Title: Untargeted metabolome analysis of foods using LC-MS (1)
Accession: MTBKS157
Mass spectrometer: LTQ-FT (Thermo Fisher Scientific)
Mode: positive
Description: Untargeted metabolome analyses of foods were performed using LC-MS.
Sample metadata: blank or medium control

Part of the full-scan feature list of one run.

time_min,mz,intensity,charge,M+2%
21.42,325.210,2.6e3,-,-
21.48,690.495,4.4e3,-,-
21.51,613.787,4.3e3,-,-
21.51,552.408,3.2e3,-,-
21.51,1380.974,2.8e3,-,-
21.51,394.582,2.8e3,-,-
21.54,613.773,3.3e3,-,-
21.66,613.791,4.9e3,-,-
21.66,249.206,2.8e3,-,-
21.73,552.416,3.2e3,-,-
21.76,613.780,3.6e3,-,-
21.79,613.802,4.7e3,-,-
21.79,789.173,3.3e3,-,-
21.82,424.938,2.6e3,-,-
21.85,613.810,3.9e3,-,-
21.88,690.505,5.1e3,-,-
21.92,613.760,2.8e3,-,-
21.95,690.494,5.5e3,-,-
21.95,613.773,5.3e3,-,-
21.95,552.397,3.7e3,-,-
21.95,394.572,3.0e3,-,-
21.95,483.070,2.6e3,-,-
22.01,789.158,3.5e3,-,-
22.04,613.808,3.8e3,-,-
22.04,613.823,3.6e3,-,-
22.11,613.777,4.7e3,-,-
22.14,789.139,3.8e3,-,-
22.20,552.413,3.8e3,-,-
22.20,394.586,3.2e3,-,-
22.24,690.526,5.2e3,-,-
22.24,394.592,2.7e3,-,-
22.30,690.547,4.2e3,-,-
22.30,789.192,2.8e3,-,-
22.36,394.596,2.8e3,-,-
22.39,613.790,5.2e3,-,-
22.39,424.937,3.3e3,-,-
22.43,613.808,5.8e3,-,-
22.43,690.527,5.4e3,-,-
22.49,424.934,2.5e3,-,-
22.56,394.593,3.0e3,-,-
